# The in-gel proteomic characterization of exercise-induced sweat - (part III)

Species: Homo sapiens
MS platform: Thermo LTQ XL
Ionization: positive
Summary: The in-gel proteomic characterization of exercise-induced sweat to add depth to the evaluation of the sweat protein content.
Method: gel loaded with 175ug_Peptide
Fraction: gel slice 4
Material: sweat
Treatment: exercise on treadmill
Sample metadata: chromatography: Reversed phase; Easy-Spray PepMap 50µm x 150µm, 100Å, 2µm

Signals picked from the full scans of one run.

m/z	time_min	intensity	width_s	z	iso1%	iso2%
1240.748	13.15	8.0e3	62	-	-	-
1026.757	13.15	7.8e3	40	-	-	-
1098.756	13.17	2.4e4	91	-	-	-
482.856	13.17	1.4e4	90	-	-	-
618.831	13.19	2.2e4	108	-	-	-
498.828	13.19	1.0e4	106	-	-	-
959.740	13.25	8.4e3	23	-	-	-
1011.720	13.25	8.1e3	31	-	-	-
379.917	13.28	1.7e4	116	-	-	-
842.778	13.28	1.2e4	63	-	-	-
576.845	13.30	3.1e4	182	-	-	-
708.841	13.30	2.3e4	117	-	-	-
446.888	13.41	1.6e4	97	-	-	-
577.899	13.41	8.7e3	123	-	-	-
620.827	13.41	7.9e3	106	-	-	-
578.844	13.41	7.5e3	108	-	-	-
376.900	13.49	1.6e4	103	-	-	-
946.803	13.55	8.2e3	85	-	-	-
823.765	13.94	1.1e4	70	-	-	-
628.786	13.94	9.4e3	49	-	-	-
620.828	13.97	7.5e3	10	-	-	-
761.760	14.07	8.9e3	89	-	-	-
696.788	14.07	8.6e3	24	-	-	-
702.864	14.07	8.2e3	23	-	-	-
557.831	14.07	8.0e3	132	-	-	-
430.854	14.17	1.4e4	22	-	-	-
566.829	14.17	1.2e4	43	-	-	-
897.734	14.17	7.8e3	93	-	-	-
1033.709	14.19	7.8e3	17	-	-	-
439.867	14.64	8.2e3	99	-	-	-
738.770	14.72	7.4e3	44	-	-	-
830.349	18.29	1.1e4	90	-	-	-
1556.661	18.34	7.8e3	31	-	-	-
829.345	18.46	3.2e4	111	-	-	-
512.198	18.46	1.6e4	119	-	-	-
689.253	18.63	1.6e4	193	-	-	-
366.140	19.19	7.5e4	165	1	14	-
657.236	19.32	2.7e4	139	1	34	-
517.337	19.32	1.3e4	151	-	-	-
554.281	19.32	9.3e3	195	-	-	-
560.298	19.45	1.2e4	191	-	-	-
423.261	19.45	8.0e3	105	-	-	-
381.211	19.57	9.9e3	140	-	-	-
438.251	19.57	7.7e3	193	-	-	-
667.270	19.67	9.2e3	144	1	39	-
537.301	19.67	8.6e3	174	-	-	-
591.232	19.90	1.2e4	206	-	-	-
559.295	20.00	5.9e4	207	-	-	-
569.250	20.00	3.0e4	186	1	25	-
627.209	20.00	8.2e3	181	-	-	-
402.247	20.00	7.8e3	156	-	-	-
515.330	20.12	4.8e5	195	1	24	-
537.312	20.12	1.1e5	197	1	23	-
553.277	20.12	3.8e4	197	-	-	-
604.219	20.12	1.4e4	174	1	46	-
575.259	20.12	9.5e3	181	-	-	-
1197.497	20.27	2.0e4	46	2	81	-
1124.471	20.27	7.9e3	44	-	-	-
1197.246	20.38	1.3e4	42	-	-	-
509.217	20.38	1.1e4	181	-	-	-
477.280	20.53	1.4e4	188	1	24	-
539.289	20.53	8.2e3	192	-	-	-
385.220	20.89	8.3e3	114	-	-	-
513.315	20.96	1.8e4	117	-	-	-
779.406	21.32	1.6e4	186	-	-	-
907.526	21.45	8.9e3	46	-	-	-
1177.965	22.03	2.7e4	44	2	105	-
1096.938	22.19	2.1e4	48	2	102	-
1341.577	22.34	5.2e4	58	1	65	24
531.094	22.65	9.0e3	122	-	-	-
518.222	22.87	8.8e3	165	1	33	-
829.406	23.02	8.6e3	191	-	-	-
1045.565	23.18	3.1e5	61	1	46	13
661.363	23.18	6.2e4	44	-	-	-
758.417	23.18	5.1e4	52	1	37	-
1067.548	23.18	4.5e4	52	1	48	13
590.326	23.18	3.1e4	44	-	-	-
932.481	23.18	2.9e4	44	1	32	-
845.449	23.18	2.1e4	45	-	-	-
359.168	23.18	2.1e4	52	-	-	-
485.071	23.18	1.9e4	133	-	-	-
376.194	23.18	1.8e4	54	-	-	-
621.304	23.18	1.5e4	36	-	-	-
1098.477	23.18	1.0e4	45	1	104	46
1089.530	23.18	1.0e4	45	1	77	-
589.260	23.18	8.8e3	111	-	-	-
1083.512	23.18	8.7e3	54	-	-	-
487.067	23.18	7.7e3	73	-	-	-
1069.524	23.33	1.1e4	54	1	51	-
630.358	23.48	1.7e4	189	1	33	-
500.063	23.48	9.9e3	111	-	-	-
484.068	23.62	1.6e5	133	-	-	-
366.140	23.62	9.4e4	53	1	15	-
657.236	23.62	3.7e4	53	1	35	-
486.064	23.62	2.6e4	129	-	-	-
1487.633	23.62	1.2e4	35	1	51	-
516.005	23.62	1.0e4	120	-	-	-
1272.509	23.62	9.7e3	26	-	-	-
588.115	23.62	9.3e3	142	-	-	-
512.198	23.62	8.1e3	72	-	-	-
1599.620	23.77	7.5e3	35	-	-	-
954.462	23.92	2.2e4	72	1	55	-
812.416	23.92	2.0e4	89	1	51	-
709.143	23.92	9.7e3	200	-	-	-
462.086	24.06	2.3e4	120	-	-	-
383.008	24.06	1.9e4	146	-	-	-
443.029	24.06	1.2e4	129	-	-	-
1013.439	24.22	2.6e4	36	2	169	-
473.971	24.22	1.6e4	129	-	-	-
1073.560	24.22	7.6e3	54	-	-	-
443.041	24.37	8.9e5	164	1	12	17
1127.571	24.37	2.1e5	45	1	49	15
421.059	24.37	1.6e5	137	1	10	15
514.299	24.37	1.1e5	45	-	-	-
771.400	24.37	8.7e4	36	1	30	-
643.342	24.37	4.3e4	50	1	29	-
497.272	24.37	3.6e4	45	-	-	-
457.057	24.37	3.6e4	137	1	13	20
870.469	24.37	3.5e4	45	-	-	-
466.999	24.37	3.0e4	137	1	15	15
1151.530	24.37	2.6e4	50	-	-	-
1165.518	24.37	1.5e4	48	-	-	-
1180.481	24.37	1.4e4	27	1	111	43
447.033	24.37	1.3e4	59	-	-	-
357.177	24.37	1.3e4	67	-	-	-
508.988	24.37	1.1e4	129	-	-	-
469.976	24.37	9.6e3	111	-	-	-
1203.470	24.37	9.4e3	36	-	-	-
474.979	24.52	5.3e4	137	1	13	-
459.006	24.52	4.5e4	129	-	-	-
459.036	24.52	4.1e4	146	-	-	-
465.023	24.52	2.1e4	102	-	-	-
711.347	24.52	1.8e4	169	-	-	-
475.031	24.52	1.5e4	137	-	-	-
459.015	24.52	1.4e4	137	-	-	-
461.002	24.52	9.3e3	146	-	-	-
500.033	24.52	9.0e3	149	-	-	-
518.943	24.52	8.6e3	93	-	-	-
556.974	24.52	7.4e3	120	-	-	-
437.054	24.52	7.3e3	137	-	-	-
1128.627	24.67	1.9e4	57	1	55	-
548.903	24.67	8.4e3	93	-	-	-
498.936	24.67	8.0e3	137	-	-	-
464.976	24.67	7.8e3	155	-	-	-
502.970	24.82	2.2e4	137	-	-	-
495.952	24.82	9.5e3	93	-	-	-
610.946	24.82	8.4e3	75	-	-	-
445.017	24.90	3.8e4	137	-	-	-
813.111	24.90	3.3e4	198	-	-	-
488.981	24.90	1.7e4	164	-	-	-
587.942	24.90	1.3e4	129	-	-	-
496.960	24.90	1.2e4	146	-	-	-
869.511	24.90	1.0e4	30	-	-	-
572.999	24.90	9.1e3	102	-	-	-
494.983	24.90	8.3e3	102	-	-	-
447.013	24.90	8.1e3	67	-	-	-
425.990	24.90	7.3e3	210	-	-	-
708.140	25.02	4.3e4	173	-	-	-
491.026	25.02	1.1e4	164	-	-	-
445.046	25.02	9.0e3	48	-	-	-
725.120	25.02	7.2e3	119	-	-	-
487.005	25.17	1.3e4	128	-	-	-
1360.553	25.17	1.2e4	69	1	67	-
427.878	25.17	8.2e3	48	-	-	-
366.140	25.32	9.4e4	53	-	-	-
350.009	25.32	3.0e4	155	-	-	-
528.192	25.32	9.7e3	128	-	-	-
657.235	25.47	1.0e5	35	1	24	-
926.485	25.47	5.4e4	62	1	38	-
589.099	25.47	2.8e4	110	-	-	-
680.091	25.47	1.9e4	116	-	-	-
560.066	25.47	1.7e4	192	-	-	-
395.940	25.47	8.8e3	156	-	-	-
710.135	25.47	8.4e3	173	-	-	-
864.492	25.62	4.7e5	44	1	37	8
886.475	25.62	1.0e5	44	1	34	-
895.422	25.62	1.0e5	44	1	66	16
836.431	25.62	8.5e4	35	1	37	-
806.420	25.62	4.7e4	44	-	-	-
880.456	25.62	4.2e4	35	1	37	-
822.442	25.62	3.4e4	35	1	40	-
724.117	25.62	2.9e4	146	-	-	-
842.456	25.62	1.8e4	44	-	-	-
1006.135	25.62	1.6e4	89	1	54	-
604.092	25.62	1.3e4	182	1	59	49
815.106	25.62	1.1e4	191	1	43	-
907.433	25.62	1.1e4	53	-	-	-
814.114	25.62	1.0e4	200	-	-	-
371.229	25.62	7.6e3	80	-	-	-
842.510	25.76	4.3e6	44	1	45	10
782.384	25.76	1.9e5	44	1	39	11
472.288	25.76	1.6e5	44	1	19	-
866.468	25.76	1.0e5	44	1	45	6
743.442	25.76	8.1e4	80	1	33	-
672.404	25.76	7.7e4	62	1	37	-
571.356	25.76	5.9e4	53	1	29	-
385.256	25.76	5.1e4	62	1	18	-
804.366	25.76	4.1e4	62	-	-	-
828.403	25.76	3.2e4	53	1	51	-
917.404	25.76	2.4e4	44	1	73	-
368.230	25.76	2.4e4	71	-	-	-
852.403	25.76	1.8e4	62	-	-	-
602.077	25.76	1.5e4	183	-	-	-
888.450	25.76	1.4e4	35	-	-	-
642.393	25.76	1.0e4	53	-	-	-
473.090	25.76	9.7e3	211	-	-	-
726.113	25.76	9.6e3	119	-	-	-
906.424	25.76	7.8e3	53	-	-	-
901.164	25.90	2.7e4	98	1	34	-
1023.476	25.90	2.6e4	45	-	-	-
372.951	25.90	1.0e4	146	-	-	-
684.125	25.90	8.5e3	80	-	-	-
677.091	25.90	8.5e3	115	-	-	-
685.436	26.05	3.9e4	36	-	-	-
790.394	26.05	1.4e4	27	-	-	-
1232.595	26.05	1.2e4	36	-	-	-
436.002	26.05	8.9e3	201	-	-	-
588.383	26.05	7.8e3	45	-	-	-
990.484	26.20	3.4e4	45	1	52	-
899.532	26.20	2.2e4	36	1	44	-
363.102	26.20	1.7e4	191	-	-	-
545.109	26.20	1.4e4	146	-	-	-
418.996	26.20	7.9e3	879	-	-	-
359.193	26.35	2.6e4	80	-	-	-
513.314	26.35	1.0e4	72	-	-	-
903.158	26.35	8.7e3	90	-	-	-
468.073	26.50	2.4e4	201	-	-	-
870.542	26.50	1.9e4	45	-	-	-
365.999	26.50	9.7e3	201	-	-	-
1221.518	26.81	4.3e4	27	1	46	-
530.294	26.81	3.3e4	45	1	17	-
356.219	26.81	1.6e4	45	-	-	-
425.240	26.81	1.5e4	27	-	-	-
367.997	26.81	9.5e3	225	-	-	-
1106.491	26.81	7.7e3	36	-	-	-
565.310	26.96	2.9e4	36	-	-	-
1532.790	26.96	1.5e4	27	-	-	-
766.897	26.96	1.4e4	27	2	86	-
402.246	26.96	1.2e4	60	-	-	-
722.102	26.96	1.2e4	78	-	-	-
961.512	26.96	9.9e3	46	-	-	-
1277.639	26.96	9.2e3	36	-	-	-
1091.558	26.96	8.2e3	62	-	-	-
762.435	26.96	7.3e3	94	-	-	-
595.038	27.11	6.0e4	154	1	16	-
588.097	27.11	4.0e4	112	-	-	-
511.067	27.11	2.1e4	200	-	-	-
690.129	27.11	1.6e4	184	-	-	-
441.062	27.11	1.3e4	218	-	-	-
545.042	27.11	1.3e4	103	-	-	-
513.083	27.11	1.2e4	216	-	-	-
427.303	27.11	1.0e4	85	-	-	-
445.314	27.11	9.0e3	121	-	-	-
543.044	27.26	9.6e3	121	-	-	-
573.056	27.26	7.6e3	145	-	-	-
879.938	27.57	4.5e4	33	2	90	-
489.303	27.95	7.9e3	38	-	-	-
1215.634	27.95	7.9e3	29	-	-	-
1046.513	28.07	1.5e5	26	1	49	8
802.443	28.07	8.9e4	26	1	39	-
1288.640	28.07	7.9e4	26	1	67	24
602.326	28.07	6.7e4	26	-	-	-
715.410	28.07	5.1e4	26	-	-	-
474.267	28.07	4.3e4	26	-	-	-
931.486	28.07	4.0e4	35	-	-	-
375.199	28.07	3.7e4	26	-	-	-
688.388	28.07	1.9e4	41	1	31	-
506.261	28.07	1.8e4	52	-	-	-
401.240	28.07	1.5e4	38	-	-	-
710.370	28.07	1.4e4	32	-	-	-
585.299	28.07	1.4e4	35	-	-	-
828.388	28.07	9.1e3	44	-	-	-
628.306	28.23	7.3e4	35	1	18	-
430.230	28.23	5.0e4	58	1	18	-
685.436	28.23	4.9e4	35	1	20	-
556.321	28.23	2.3e4	36	-	-	-
1126.159	28.23	2.2e4	36	-	-	-
1053.534	28.23	1.9e4	47	-	-	-
954.466	28.23	1.7e4	35	-	-	-
806.405	28.23	1.5e4	44	-	-	-
501.267	28.23	1.5e4	61	-	-	-
597.034	28.23	1.5e4	136	-	-	-
783.448	28.23	1.2e4	45	-	-	-
397.172	28.23	1.2e4	35	-	-	-
856.436	28.23	1.2e4	45	-	-	-
751.375	28.23	1.1e4	36	-	-	-
629.326	28.23	1.1e4	38	-	-	-
909.444	28.23	1.0e4	27	-	-	-
443.236	28.23	1.0e4	36	-	-	-
553.273	28.23	9.4e3	45	-	-	-
400.195	28.23	9.3e3	36	-	-	-
424.194	28.23	9.2e3	36	-	-	-
353.157	28.23	9.0e3	35	-	-	-
416.298	28.23	8.9e3	69	-	-	-
725.358	28.23	8.9e3	45	-	-	-
525.242	28.23	8.3e3	38	-	-	-
980.518	28.23	8.2e3	45	-	-	-
838.408	28.23	8.0e3	51	-	-	-
1128.156	28.23	7.5e3	36	-	-	-
688.114	28.38	1.0e4	71	-	-	-
927.494	28.68	1.0e4	42	-	-	-
471.036	28.83	1.2e4	262	-	-	-
917.141	28.83	8.8e3	69	-	-	-
795.101	28.92	9.7e3	89	-	-	-
974.443	29.07	1.0e5	28	2	106	-
1005.441	29.07	5.9e4	33	2	91	-
657.236	29.07	2.8e4	78	1	29	-
975.947	29.07	2.7e4	28	-	-	-
618.054	29.07	1.9e4	165	1	25	-
377.064	29.07	1.8e4	146	-	-	-
738.079	29.07	1.4e4	61	-	-	-
1016.432	29.07	1.3e4	28	-	-	-
444.209	29.07	1.3e4	42	-	-	-
559.022	29.07	1.2e4	94	-	-	-
458.041	29.07	1.2e4	156	-	-	-
631.092	29.07	1.1e4	165	-	-	-
1104.501	29.23	1.5e5	37	1	51	11
557.341	29.23	1.0e5	37	1	25	-
1217.585	29.23	9.5e4	37	1	55	23
975.460	29.23	7.7e4	46	1	48	-
846.415	29.23	5.4e4	37	1	46	-
717.372	29.23	4.7e4	28	1	29	-
1451.686	29.23	3.0e4	28	1	84	-
1086.490	29.23	2.1e4	28	1	52	-
540.314	29.23	1.7e4	37	-	-	-
372.177	29.23	1.2e4	28	-	-	-
460.288	29.23	1.1e4	37	-	-	-
388.135	29.23	1.0e4	28	-	-	-
389.251	29.23	9.9e3	61	-	-	-
957.448	29.23	9.3e3	37	-	-	-
571.272	29.53	8.3e4	28	-	-	-
1002.422	29.53	2.2e4	37	-	-	-
401.240	29.53	2.0e4	46	-	-	-
383.229	29.53	1.9e4	37	-	-	-
961.511	29.53	1.3e4	37	-	-	-
762.435	29.53	1.2e4	46	-	-	-
1090.554	29.53	1.1e4	37	1	43	-
561.019	29.53	1.1e4	103	-	-	-
369.177	29.53	1.0e4	37	-	-	-
381.976	29.53	8.3e3	139	-	-	-
974.489	29.69	3.3e4	37	1	46	-
425.031	29.69	1.2e4	156	-	-	-
584.066	29.84	1.2e4	164	-	-	-
529.060	30.16	1.0e4	103	-	-	-
425.001	30.16	8.1e3	209	-	-	-
409.036	30.31	8.5e4	182	1	14	14
506.261	30.31	2.3e4	50	-	-	-
1135.025	30.31	1.7e4	40	2	105	-
387.054	30.31	1.1e4	155	-	-	-
779.369	30.39	8.5e3	29	-	-	-
878.438	30.39	7.3e3	21	-	-	-
1654.192	30.80	1.3e4	56	-	-	-
682.109	30.94	8.7e3	75	-	-	-
360.192	31.10	2.1e4	53	-	-	-
369.177	31.10	1.1e4	46	-	-	-
720.056	31.10	8.9e3	61	-	-	-
761.431	31.25	2.3e5	37	1	32	5
961.511	31.25	1.0e5	37	1	40	-
1090.555	31.25	8.1e4	37	-	-	-
890.474	31.25	6.9e4	45	-	-	-
702.379	31.25	5.3e4	27	1	30	-
704.091	31.25	5.3e4	112	1	25	24
565.310	31.25	2.9e4	45	-	-	-
402.246	31.25	2.4e4	45	-	-	-
815.463	31.25	1.6e4	27	-	-	-
664.378	31.25	1.6e4	37	-	-	-
356.193	31.25	9.1e3	37	-	-	-
579.241	31.40	5.4e4	28	-	-	-
870.884	31.40	4.1e4	28	-	-	-
878.867	31.40	2.4e4	28	-	-	-
472.215	31.40	1.7e4	37	-	-	-
747.035	31.40	1.5e4	46	-	-	-
427.303	31.40	1.0e4	73	-	-	-
777.860	31.40	7.3e3	46	-	-	-
1185.494	31.56	1.8e4	28	-	-	-
1185.828	31.56	1.3e4	37	-	-	-
471.075	31.56	9.3e3	140	-	-	-
1123.478	31.71	2.0e4	28	-	-	-
706.107	31.71	1.6e4	56	1	34	-
1236.561	31.71	1.0e4	37	1	62	-
557.341	32.18	3.3e4	65	1	25	-
1006.522	32.18	2.8e4	30	1	52	-
1028.504	32.18	1.2e4	25	-	-	-
547.031	32.52	7.7e3	37	-	-	-
512.198	32.65	1.1e4	95	1	22	-
1419.574	32.80	2.2e4	37	-	-	-
765.902	32.80	1.0e4	29	-	-	-
366.140	32.97	1.6e5	61	1	12	-
657.236	32.97	1.4e5	48	1	24	5
1472.937	32.97	3.8e4	29	3	154	-
545.015	32.97	1.2e4	80	-	-	-
528.193	32.97	1.1e4	63	-	-	-
1428.237	32.97	1.0e4	29	-	-	-
1481.266	32.97	8.4e3	39	-	-	-
966.445	33.14	1.3e5	29	2	102	-
397.172	33.14	1.6e4	44	-	-	-
870.506	33.14	1.3e4	34	-	-	-
1482.939	33.14	1.2e4	53	-	-	-
846.433	33.14	8.2e3	60	-	-	-
1428.905	33.14	7.6e3	53	-	-	-
